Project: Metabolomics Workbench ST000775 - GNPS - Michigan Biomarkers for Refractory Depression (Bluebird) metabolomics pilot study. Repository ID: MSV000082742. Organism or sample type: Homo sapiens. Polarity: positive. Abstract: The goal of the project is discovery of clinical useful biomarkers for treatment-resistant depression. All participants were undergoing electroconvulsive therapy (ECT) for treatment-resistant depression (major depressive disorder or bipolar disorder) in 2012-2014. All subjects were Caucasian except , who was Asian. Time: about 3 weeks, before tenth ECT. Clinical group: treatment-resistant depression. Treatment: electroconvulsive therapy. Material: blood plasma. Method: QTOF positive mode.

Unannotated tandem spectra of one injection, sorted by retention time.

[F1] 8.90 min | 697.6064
[697.605, 100.0]
[680.576, 5.3]
[582.565, 3.8]
[582.530, 7.3]
[370.357, 33.4]
[369.353, 21.0]
[311.226, 3.5]
[294.211, 2.6]
[293.215, 3.7]
[59.063, 18.7]

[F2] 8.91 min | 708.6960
[708.694, 100.0]
[575.501, 19.8]
[547.470, 16.0]
[519.440, 18.2]
[491.410, 16.6]
[463.380, 9.7]
[437.362, 34.3]
[411.347, 17.1]
[409.330, 15.6]
[59.063, 14.9]

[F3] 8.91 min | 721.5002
[704.602, 63.4]
[704.554, 37.3]
[580.547, 31.6]
[580.530, 55.3]
[520.461, 42.7]
[451.220, 100.0]
[370.357, 96.9]
[369.365, 35.5]
[369.349, 81.0]
[59.063, 88.7]

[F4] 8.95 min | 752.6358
[752.632, 100.0]
[672.628, 21.5]
[635.642, 19.4]
[634.632, 9.9]
[577.522, 8.1]
[549.484, 25.0]
[523.480, 12.3]
[479.362, 6.2]
[361.271, 5.1]
[88.078, 6.8]

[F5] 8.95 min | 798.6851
[694.646, 4.8]
[694.609, 14.3]
[694.585, 4.9]
[633.624, 4.2]
[605.074, 30.1]
[587.058, 5.5]
[525.414, 14.0]
[411.044, 100.0]
[217.018, 55.7]
[184.074, 4.3]

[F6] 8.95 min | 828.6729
[828.676, 100.0]
[775.547, 2.1]
[599.502, 5.9]
[597.489, 12.7]
[573.479, 2.1]
[571.470, 3.9]
[569.453, 2.8]
[311.256, 2.2]
[195.036, 11.6]
[184.074, 5.8]

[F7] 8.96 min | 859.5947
[859.597, 100.0]
[842.689, 14.5]
[776.520, 7.4]
[602.534, 10.1]
[588.496, 10.0]
[572.460, 8.2]
[398.386, 23.8]
[397.384, 23.6]
[195.037, 99.5]
[184.074, 10.5]

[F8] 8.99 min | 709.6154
[633.629, 22.7]
[604.540, 25.5]
[576.503, 100.0]
[436.348, 61.5]
[435.346, 39.5]
[412.350, 42.8]
[411.348, 32.0]
[410.335, 30.6]
[409.331, 26.0]
[59.063, 77.3]

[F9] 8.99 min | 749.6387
[749.630, 81.3]
[650.639, 35.4]
[632.632, 100.0]
[614.622, 9.0]
[264.268, 23.0]
[59.063, 9.2]

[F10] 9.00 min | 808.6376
[749.614, 5.2]
[749.509, 6.7]
[748.610, 100.0]
[625.508, 4.7]
[563.467, 9.3]
[549.487, 5.7]
[535.435, 9.9]
[521.455, 5.7]
[432.354, 9.2]
[184.075, 5.2]

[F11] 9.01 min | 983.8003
[983.796, 62.2]
[789.612, 16.1]
[503.421, 13.4]
[445.366, 100.0]
[429.373, 22.4]
[427.359, 5.5]

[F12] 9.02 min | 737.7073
[720.589, 9.0]
[702.568, 10.3]
[650.640, 36.2]
[632.697, 5.0]
[632.630, 100.0]
[614.630, 10.8]
[579.533, 8.9]
[439.367, 6.4]
[264.268, 25.9]
[59.064, 8.1]

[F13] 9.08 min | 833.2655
[504.110, 15.9]
[430.090, 15.1]
[429.088, 15.1]
[416.036, 11.9]
[356.070, 75.9]
[355.070, 100.0]
[341.019, 13.4]
[282.052, 19.2]
[281.051, 34.7]
[221.085, 21.2]

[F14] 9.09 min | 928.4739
[928.478, 100.0]
[901.469, 12.7]
[870.425, 4.8]
[869.640, 1.6]
[868.624, 0.7]
[843.422, 2.6]
[843.389, 1.0]
[655.489, 1.4]
[577.521, 1.3]
[59.063, 3.4]

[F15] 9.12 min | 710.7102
[710.710, 100.0]
[675.609, 3.1]
[652.662, 2.9]
[634.639, 1.3]
[623.643, 1.9]
[551.488, 2.2]
[521.449, 1.3]
[465.390, 1.3]
[437.348, 1.3]
[59.063, 12.1]

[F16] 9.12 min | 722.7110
[722.709, 100.0]
[646.650, 4.0]
[589.520, 3.7]
[561.491, 4.3]
[547.468, 3.5]
[463.373, 3.7]
[451.376, 4.2]
[425.361, 8.2]
[423.349, 4.4]
[59.063, 14.2]

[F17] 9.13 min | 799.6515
[799.654, 100.0]
[700.601, 2.7]
[606.070, 2.3]
[605.079, 3.8]
[587.072, 2.0]
[412.049, 6.0]
[411.047, 22.4]
[217.018, 15.2]
[184.072, 5.1]
[59.063, 4.3]

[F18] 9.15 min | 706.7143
[706.710, 100.0]
[689.581, 8.0]
[688.666, 5.8]
[671.592, 23.2]
[407.350, 6.6]
[385.342, 15.4]
[369.353, 23.7]
[339.294, 6.8]
[184.074, 6.8]
[59.063, 12.8]

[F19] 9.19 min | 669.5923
[669.593, 100.0]
[652.638, 3.0]
[651.673, 1.0]
[634.608, 7.9]
[633.638, 1.0]
[509.897, 3.5]
[370.382, 3.0]
[279.093, 1.3]
[195.046, 1.6]
[59.063, 15.6]

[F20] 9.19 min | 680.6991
[680.697, 100.0]
[663.451, 85.4]
[662.674, 10.6]
[645.567, 7.6]
[607.386, 33.7]
[551.323, 23.3]
[495.262, 27.9]
[369.351, 32.0]
[367.334, 10.8]
[59.063, 11.6]

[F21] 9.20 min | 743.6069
[743.597, 100.0]
[726.624, 2.0]
[726.499, 2.0]
[661.575, 2.9]
[661.517, 5.8]
[628.520, 3.7]
[369.370, 2.9]
[221.038, 2.2]
[71.087, 0.9]
[59.062, 6.5]

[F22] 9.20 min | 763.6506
[664.656, 40.6]
[646.644, 100.0]
[549.485, 6.2]
[487.378, 5.8]
[339.291, 6.7]
[310.306, 6.6]
[264.272, 19.5]
[185.081, 5.6]
[184.074, 13.7]
[59.065, 7.6]

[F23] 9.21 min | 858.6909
[841.692, 43.2]
[798.465, 9.5]
[793.544, 12.1]
[775.539, 16.7]
[763.511, 14.6]
[601.510, 9.5]
[599.500, 15.1]
[549.489, 25.7]
[195.037, 100.0]
[184.074, 43.8]

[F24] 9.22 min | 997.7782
[997.780, 100.0]
[803.664, 4.9]
[504.423, 3.9]
[503.420, 4.3]
[445.370, 36.6]
[430.377, 10.8]
[429.372, 75.0]

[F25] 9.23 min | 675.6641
[675.663, 20.9]
[640.628, 100.0]
[360.353, 70.6]

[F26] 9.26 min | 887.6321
[887.624, 57.0]
[870.725, 70.7]
[614.485, 26.4]
[600.504, 20.7]
[592.501, 23.7]
[590.483, 17.7]
[588.475, 19.0]
[576.504, 16.8]
[566.485, 12.6]
[195.036, 100.0]

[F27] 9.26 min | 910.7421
[910.741, 100.0]
[893.722, 22.8]
[716.585, 43.5]
[715.590, 6.6]
[637.473, 7.0]
[611.470, 4.4]
[599.496, 7.3]
[575.499, 8.3]
[565.486, 4.5]
[253.091, 4.9]

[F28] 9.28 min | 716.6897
[716.691, 100.0]
[59.063, 43.9]

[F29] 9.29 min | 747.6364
[747.634, 100.0]
[688.630, 2.5]
[687.614, 3.8]
[681.647, 2.5]
[681.615, 11.0]
[641.623, 10.6]
[640.646, 2.8]
[606.534, 3.0]
[88.077, 11.9]
[59.063, 8.0]

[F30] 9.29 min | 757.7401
[757.744, 100.0]
[697.585, 24.7]
[338.245, 8.0]
[337.243, 9.6]
[100.114, 46.7]
[83.088, 3.3]
